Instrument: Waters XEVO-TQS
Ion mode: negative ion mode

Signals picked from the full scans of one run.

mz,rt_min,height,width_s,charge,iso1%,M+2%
337.052,6.46,7.1e6,16,-,-,-
409.723,6.46,7.1e6,18,-,-,-
336.924,6.46,6.4e6,14,-,-,-
410.171,6.46,6.4e6,18,-,-,-
409.979,6.46,6.3e6,20,-,-,-
336.732,6.46,6.1e6,16,-,-,-
353.443,6.46,5.2e6,10,-,-,-
337.500,6.46,4.8e6,14,-,-,-
410.620,6.46,3.0e6,18,-,-,-
365.161,6.46,2.9e6,10,-,-,-
409.595,6.46,2.9e6,10,-,-,-
411.068,6.46,2.1e6,18,-,-,-
336.604,6.46,2.0e6,14,-,-,-
674.456,6.49,8.0e6,10,-,-,-
393.268,6.49,7.6e6,8,-,-,-
183.182,6.49,7.1e6,10,-,-,-
392.884,6.49,6.3e6,12,-,-,-
393.076,6.49,6.3e6,14,-,-,-
393.204,6.49,5.9e6,16,-,-,-
353.059,6.49,5.5e6,14,-,-,-
393.140,6.49,5.2e6,12,-,-,-
392.948,6.49,4.8e6,14,-,-,-
393.012,6.49,4.8e6,12,-,-,-
393.396,6.49,4.5e6,12,-,-,-
393.460,6.49,3.9e6,16,-,-,-
365.224,6.49,3.2e6,8,-,-,-
673.879,6.53,9.7e6,10,-,-,-
328.536,6.53,8.1e6,8,-,-,-
674.520,6.53,7.6e6,12,-,-,-
674.584,6.53,7.6e6,10,-,-,-
182.606,6.53,6.4e6,14,-,-,-
392.820,6.53,6.4e6,12,-,-,-
675.096,6.53,4.5e6,12,-,-,-
392.692,6.53,3.9e6,12,-,-,-
352.931,6.53,3.7e6,18,-,-,-
212.831,6.53,3.1e6,18,-,-,-
365.096,6.53,2.9e6,14,-,-,-
365.289,6.53,2.7e6,10,-,-,-
168.646,6.56,8.9e6,49,-,-,-
169.287,6.56,5.5e6,49,-,-,-
393.332,6.56,5.4e6,12,-,-,-
212.959,6.56,3.6e6,35,-,-,-
169.415,6.56,3.2e6,27,-,-,-
213.087,6.56,2.7e6,47,-,-,-
169.158,6.59,9.1e6,39,-,-,-
168.710,6.59,8.1e6,39,-,-,-
168.518,6.59,7.0e6,39,-,-,-
169.351,6.59,3.2e6,57,-,-,-
212.703,6.59,2.1e6,57,-,-,-
178.252,6.63,2.2e6,14,-,-,-
316.755,6.63,2.0e6,8,-,-,-
62.083,6.66,8.5e6,14,-,-,-
169.030,6.66,7.3e6,39,-,-,-
232.681,6.66,6.9e6,6,-,-,-
168.966,6.70,9.0e6,53,-,-,-
352.867,6.70,4.2e6,22,-,-,-
249.394,6.70,2.8e6,33,-,-,-
341.918,6.73,8.0e6,10,-,-,-
342.367,6.73,7.4e6,10,-,-,-
342.174,6.73,7.1e6,10,-,-,-
367.273,6.73,7.0e6,10,-,-,-
341.982,6.73,6.9e6,10,-,-,-
367.209,6.73,6.4e6,8,-,-,-
342.495,6.73,4.9e6,10,-,-,-
407.290,6.73,3.1e6,14,-,-,-
407.098,6.73,2.8e6,8,-,-,-
424.129,6.76,6.7e6,12,-,-,-
424.449,6.76,6.6e6,12,-,-,-
424.065,6.76,6.1e6,12,-,-,-
424.193,6.76,5.5e6,12,-,-,-
599.168,6.76,4.6e6,8,-,-,-
136.115,6.76,4.1e6,61,-,-,-
135.667,6.76,3.9e6,16,-,-,-
423.681,6.76,3.5e6,16,-,-,-
176.587,6.76,3.0e6,61,-,-,-
176.074,6.76,2.9e6,18,-,-,-
423.937,6.80,8.7e6,8,-,-,-
423.809,6.80,6.2e6,8,-,-,-
424.257,6.80,5.9e6,10,-,-,-
424.001,6.80,5.2e6,14,-,-,-
424.321,6.80,5.0e6,18,-,-,-
147.322,6.80,4.7e6,24,-,-,-
434.821,6.80,4.7e6,24,-,-,-
176.010,6.80,4.6e6,29,-,-,-
434.693,6.80,4.3e6,12,-,-,-
434.757,6.80,4.2e6,20,-,-,-
434.629,6.80,4.0e6,14,-,-,-
135.859,6.80,4.0e6,75,-,-,-
135.731,6.80,3.8e6,20,-,-,-
175.690,6.80,3.7e6,18,-,-,-
177.035,6.80,3.5e6,53,-,-,-
158.656,6.80,3.3e6,12,-,-,-
136.243,6.80,3.2e6,43,-,-,-
136.051,6.80,2.9e6,27,-,-,-
158.848,6.80,2.7e6,8,-,-,-
135.474,6.80,2.6e6,18,-,-,-
423.873,6.83,6.3e6,12,-,-,-
305.358,6.83,5.4e6,20,-,-,-
434.949,6.83,4.8e6,16,-,-,-
424.385,6.83,4.4e6,18,-,-,-
175.498,6.83,4.0e6,22,-,-,-
175.818,6.83,3.5e6,27,-,-,-
175.562,6.83,3.4e6,16,-,-,-
434.437,6.83,3.0e6,16,-,-,-
119.016,6.83,2.5e6,14,-,-,-
136.435,6.87,9.8e6,88,-,-,-
147.258,6.87,8.1e6,22,-,-,-
137.204,6.87,6.2e6,51,-,-,-
132.273,6.87,6.1e6,49,-,-,-
133.297,6.87,4.3e6,33,-,-,-
161.602,6.87,3.9e6,33,-,-,-
434.501,6.87,3.8e6,22,-,-,-
249.650,6.87,3.6e6,35,-,-,-
176.202,6.87,3.4e6,10,-,-,-
176.523,6.87,3.3e6,45,-,-,-
435.141,6.87,3.2e6,18,-,-,-
175.754,6.87,2.8e6,16,-,-,-
175.434,6.90,7.9e6,33,-,-,-
175.946,6.90,3.6e6,24,-,-,-
161.666,6.90,3.1e6,20,-,-,-
161.858,6.90,2.9e6,20,-,-,-
434.565,6.93,3.3e6,12,-,-,-
146.361,6.93,3.1e6,29,-,-,-
175.626,6.93,2.9e6,27,-,-,-
122.090,6.93,2.5e6,12,-,-,-
161.922,6.93,2.5e6,14,-,-,-
146.425,6.97,9.3e6,33,-,-,-
353.315,6.97,6.9e6,6,-,-,-
236.780,6.97,6.7e6,20,-,-,-
353.443,6.97,6.7e6,8,-,-,-
352.931,6.97,6.6e6,10,-,-,-
352.995,6.97,6.5e6,10,-,-,-
353.251,6.97,6.2e6,10,-,-,-
353.379,6.97,5.7e6,22,-,-,-
353.187,6.97,5.5e6,10,-,-,-
176.651,6.97,3.7e6,49,-,-,-
176.971,6.97,3.1e6,59,-,-,-
248.241,6.97,2.8e6,14,-,-,-
161.730,6.97,2.8e6,22,-,-,-
230.504,7.00,9.7e6,20,-,-,-
232.233,7.00,8.1e6,20,-,-,-
235.115,7.00,7.7e6,24,-,-,-
230.248,7.00,6.3e6,39,-,-,-
237.036,7.00,4.6e6,71,-,-,-
176.843,7.00,3.8e6,45,-,-,-
176.779,7.00,3.7e6,61,-,-,-
226.278,7.00,3.4e6,61,-,-,-
259.639,7.00,2.4e6,14,-,-,-
190.867,7.00,2.4e6,22,-,-,-
225.254,7.00,2.4e6,8,-,-,-
231.081,7.04,8.8e6,20,-,-,-
230.376,7.04,7.9e6,22,-,-,-
236.844,7.04,7.5e6,18,-,-,-
234.218,7.04,6.0e6,20,-,-,-
134.258,7.04,6.0e6,33,-,-,-
231.145,7.04,5.0e6,20,-,-,-
176.267,7.04,3.1e6,22,-,-,-
176.331,7.04,2.8e6,31,-,-,-
137.268,7.04,2.6e6,33,-,-,-
122.026,7.04,2.2e6,22,-,-,-
230.312,7.07,7.3e6,16,-,-,-
236.587,7.07,5.6e6,22,-,-,-
176.715,7.07,3.5e6,33,-,-,-
138.740,7.07,2.7e6,14,-,-,-
121.898,7.07,2.6e6,16,-,-,-
322.582,7.07,1.9e6,12,-,-,-
233.194,7.10,6.3e6,20,-,-,-
322.902,7.10,3.6e6,14,-,-,-
176.907,7.10,3.4e6,31,-,-,-
236.267,7.10,3.2e6,16,-,-,-
160.257,7.10,2.6e6,33,-,-,-
236.716,7.14,7.2e6,20,-,-,-
135.282,7.14,5.8e6,88,-,-,-
136.307,7.14,5.8e6,65,-,-,-
327.256,7.14,2.8e6,37,-,-,-
162.114,7.14,2.1e6,20,-,-,-
236.395,7.17,4.5e6,27,-,-,-
338.589,7.21,1.8e6,16,-,-,-
249.330,7.27,2.3e6,24,-,-,-
258.167,7.27,2.2e6,16,-,-,-
135.923,7.27,2.1e6,16,-,-,-
121.834,7.31,2.8e6,14,-,-,-
176.459,7.34,3.3e6,49,-,-,-
298.058,7.38,1.7e6,14,-,-,-
236.651,7.41,7.9e6,65,-,-,-
279.169,7.41,2.8e6,24,-,-,-
236.523,7.44,5.8e6,80,-,-,-
279.105,7.44,4.2e6,55,-,-,-
313.041,7.44,3.0e6,22,-,-,-
230.440,7.48,9.6e6,88,-,-,-
235.179,7.48,4.9e6,73,-,-,-
276.992,7.48,3.6e6,45,-,-,-
312.977,7.48,2.9e6,14,-,-,-
322.453,7.48,2.2e6,18,-,-,-
236.587,7.51,6.0e6,59,-,-,-
313.233,7.51,2.7e6,12,-,-,-
121.642,7.51,2.4e6,16,-,-,-
296.585,7.55,2.1e6,27,-,-,-
249.394,7.58,3.4e6,43,-,-,-
182.414,7.61,3.4e6,20,-,-,-
61.571,7.61,2.4e6,37,-,-,-
297.610,7.61,2.2e6,27,-,-,-
236.267,7.65,3.7e6,33,-,-,-
276.544,7.65,2.8e6,22,-,-,-
312.721,7.65,2.5e6,18,-,-,-
121.834,7.65,2.4e6,12,-,-,-
347.361,7.65,2.2e6,14,-,-,-
181.325,7.68,3.1e6,41,-,-,-
122.090,7.68,2.4e6,12,-,-,-
159.297,7.71,4.2e6,71,-,-,-
233.258,7.71,2.5e6,27,-,-,-
160.257,7.71,2.2e6,12,-,-,-
62.147,7.75,3.7e6,10,-,-,-
230.824,7.82,9.6e6,67,-,-,-
231.017,7.82,8.7e6,65,-,-,-
322.902,7.82,8.4e6,10,-,-,-
258.102,7.82,7.7e6,18,-,-,-
322.838,7.82,7.4e6,12,-,-,-
236.908,7.82,6.8e6,37,-,-,-
236.459,7.82,6.3e6,43,-,-,-
236.972,7.82,5.8e6,61,-,-,-
276.864,7.82,5.8e6,49,-,-,-
377.582,7.82,5.4e6,31,-,-,-
376.813,7.82,5.4e6,27,-,-,-
377.646,7.82,5.3e6,20,-,-,-
278.529,7.82,5.3e6,43,-,-,-
276.800,7.82,5.2e6,57,-,-,-
297.994,7.82,4.3e6,24,-,-,-
276.672,7.82,4.1e6,67,-,-,-
327.192,7.82,4.0e6,53,-,-,-
276.288,7.82,3.9e6,45,-,-,-
237.100,7.82,3.8e6,63,-,-,-
259.703,7.82,3.7e6,24,-,-,-
312.849,7.82,3.6e6,18,-,-,-
313.233,7.82,3.5e6,18,-,-,-
297.738,7.82,3.5e6,39,-,-,-
322.710,7.85,4.9e6,35,-,-,-
312.977,7.85,3.2e6,18,-,-,-
324.246,7.88,3.8e6,27,-,-,-
259.767,7.88,2.7e6,12,-,-,-
324.502,7.92,4.5e6,63,-,-,-
377.390,7.95,7.3e6,31,-,-,-
377.454,7.95,7.1e6,35,-,-,-
160.193,7.95,5.4e6,37,-,-,-
377.262,7.95,5.4e6,29,-,-,-
377.198,7.95,4.8e6,27,-,-,-
324.310,7.95,4.2e6,43,-,-,-
313.169,7.95,3.4e6,35,-,-,-
278.337,7.99,4.8e6,49,-,-,-
213.215,8.02,4.1e6,14,-,-,-
377.006,8.05,7.4e6,31,-,-,-
376.942,8.05,7.3e6,22,-,-,-
377.070,8.05,6.7e6,29,-,-,-
376.877,8.05,6.4e6,31,-,-,-
377.326,8.05,5.5e6,27,-,-,-
377.134,8.05,5.4e6,22,-,-,-
377.518,8.05,4.9e6,27,-,-,-
347.361,8.09,5.0e6,14,-,-,-
347.553,8.09,4.9e6,35,-,-,-
347.617,8.09,4.8e6,29,-,-,-
347.937,8.09,4.5e6,14,-,-,-
324.438,8.09,4.5e6,53,-,-,-
227.175,8.09,4.3e6,98,-,-,-
347.425,8.09,4.1e6,22,-,-,-
345.568,8.09,3.9e6,18,-,-,-
347.809,8.09,3.9e6,16,-,-,-
322.582,8.09,3.6e6,27,-,-,-
250.162,8.12,4.7e6,43,-,-,-
347.681,8.12,4.3e6,20,-,-,-
322.646,8.12,3.4e6,27,-,-,-
250.098,8.16,5.3e6,39,-,-,-
187.729,8.16,4.6e6,12,-,-,-
182.478,8.19,5.2e6,39,-,-,-
212.639,8.19,4.0e6,14,-,-,-
178.252,8.22,6.6e6,24,-,-,-
226.342,8.22,5.4e6,71,-,-,-
183.246,8.22,4.5e6,12,-,-,-
322.966,8.22,4.1e6,8,-,-,-
212.575,8.22,3.4e6,10,-,-,-
182.990,8.26,6.4e6,43,-,-,-
187.921,8.26,6.1e6,37,-,-,-
183.118,8.26,5.7e6,51,-,-,-
249.458,8.29,8.2e6,45,-,-,-
249.330,8.29,4.5e6,39,-,-,-
164.612,8.29,4.4e6,12,-,-,-
212.895,8.29,4.4e6,27,-,-,-
146.425,8.33,6.4e6,16,-,-,-
164.804,8.33,6.2e6,22,-,-,-
164.932,8.33,5.9e6,18,-,-,-
159.425,8.36,6.8e6,53,-,-,-
183.054,8.36,6.6e6,39,-,-,-
393.268,8.36,5.6e6,8,-,-,-
249.842,8.39,9.2e6,73,-,-,-
250.034,8.39,6.9e6,49,-,-,-
393.140,8.39,5.7e6,18,-,-,-
276.672,8.43,9.7e6,20,-,-,-
158.272,8.43,9.7e6,73,-,-,-
233.130,8.43,9.6e6,98,-,-,-
249.650,8.43,9.5e6,67,-,-,-
278.593,8.43,9.5e6,22,-,-,-
226.406,8.43,9.5e6,73,-,-,-
276.928,8.43,9.4e6,16,-,-,-
392.948,8.43,9.2e6,33,-,-,-
253.300,8.43,9.2e6,35,-,-,-
278.657,8.43,9.1e6,16,-,-,-
276.992,8.43,9.1e6,16,-,-,-
248.177,8.43,8.5e6,84,-,-,-
254.132,8.43,8.5e6,14,-,-,-
278.977,8.43,8.3e6,14,-,-,-
257.270,8.43,8.2e6,35,-,-,-
182.926,8.46,8.6e6,75,-,-,-
341.342,8.46,8.5e6,43,-,-,-
393.076,8.50,7.4e6,29,-,-,-
340.958,8.53,8.4e6,47,-,-,-
393.012,8.53,7.1e6,29,-,-,-
341.214,8.56,9.7e6,43,-,-,-
249.394,8.56,7.4e6,41,-,-,-
250.098,8.56,7.3e6,35,-,-,-
424.257,8.60,8.5e6,43,-,-,-
160.129,8.60,8.3e6,75,-,-,-
393.204,8.60,8.0e6,29,-,-,-
126.573,8.60,7.1e6,37,-,-,-
393.268,8.60,6.7e6,20,-,-,-
379.182,8.60,6.5e6,16,-,-,-
423.937,8.63,9.3e6,31,-,-,-
156.287,8.63,8.8e6,86,-,-,-
424.385,8.63,6.7e6,18,-,-,-
164.932,8.63,6.4e6,24,-,-,-
224.421,8.67,9.8e6,112,-,-,-
424.001,8.67,8.7e6,45,-,-,-
341.278,8.67,7.9e6,43,-,-,-
264.954,8.67,7.7e6,35,-,-,-
265.146,8.67,7.3e6,27,-,-,-
135.603,8.67,6.8e6,33,-,-,-
160.193,8.67,6.6e6,29,-,-,-
127.085,8.70,8.6e6,37,-,-,-
247.281,8.70,8.1e6,73,-,-,-
182.734,8.70,7.1e6,49,-,-,-
491.419,8.70,6.6e6,18,-,-,-
341.150,8.73,9.5e6,45,-,-,-
126.829,8.73,9.3e6,35,-,-,-
126.701,8.73,8.6e6,41,-,-,-
119.849,8.73,6.2e6,14,-,-,-
324.502,8.73,5.9e6,29,-,-,-
396.406,8.77,9.2e6,49,-,-,-
120.041,8.77,8.0e6,31,-,-,-
135.731,8.77,7.5e6,39,-,-,-
159.489,8.80,9.5e6,75,-,-,-
298.442,8.80,9.3e6,35,-,-,-
340.830,8.80,7.7e6,37,-,-,-
119.785,8.80,6.8e6,31,-,-,-
135.923,8.84,8.9e6,41,-,-,-
135.987,8.84,8.7e6,37,-,-,-
135.667,8.84,8.5e6,33,-,-,-
136.179,8.84,8.5e6,31,-,-,-
119.977,8.84,8.1e6,20,-,-,-
120.105,8.84,7.9e6,27,-,-,-
183.054,8.84,7.6e6,22,-,-,-
119.913,8.84,6.9e6,31,-,-,-
264.762,8.84,6.2e6,29,-,-,-
146.425,8.84,5.6e6,12,-,-,-
250.034,8.87,8.5e6,24,-,-,-
135.859,8.87,8.3e6,35,-,-,-
182.606,8.87,7.6e6,20,-,-,-
182.670,8.87,6.6e6,24,-,-,-
136.115,8.90,9.7e6,37,-,-,-
395.637,8.90,8.4e6,29,-,-,-
159.425,8.90,8.4e6,55,-,-,-
805.630,8.90,5.9e6,20,-,-,-
327.512,8.94,9.4e6,49,-,-,-
341.470,8.94,8.0e6,24,-,-,-
340.894,8.94,7.3e6,37,-,-,-
182.862,8.94,7.1e6,24,-,-,-
395.765,8.97,9.1e6,57,-,-,-
182.734,8.97,8.6e6,16,-,-,-
424.129,8.97,8.4e6,47,-,-,-
396.470,8.97,8.3e6,49,-,-,-
183.118,8.97,6.8e6,31,-,-,-
127.021,9.01,9.4e6,37,-,-,-
313.489,9.01,9.2e6,39,-,-,-
126.637,9.01,8.9e6,37,-,-,-
126.957,9.01,8.5e6,43,-,-,-
224.293,9.01,7.0e6,29,-,-,-
423.809,9.01,7.0e6,35,-,-,-
119.593,9.01,6.9e6,16,-,-,-
126.893,9.04,8.8e6,39,-,-,-
182.798,9.04,8.1e6,69,-,-,-
249.394,9.04,7.8e6,12,-,-,-
120.169,9.04,7.8e6,33,-,-,-
159.361,9.04,7.7e6,77,-,-,-
126.509,9.04,7.6e6,33,-,-,-
424.065,9.04,7.5e6,43,-,-,-
182.542,9.04,6.9e6,24,-,-,-
340.702,9.04,6.8e6,49,-,-,-
392.884,9.04,6.5e6,16,-,-,-
424.193,9.07,8.8e6,45,-,-,-
249.586,9.07,7.8e6,84,-,-,-
699.999,9.07,7.3e6,12,-,-,-
119.849,9.07,7.3e6,12,-,-,-
136.243,9.07,7.2e6,27,-,-,-
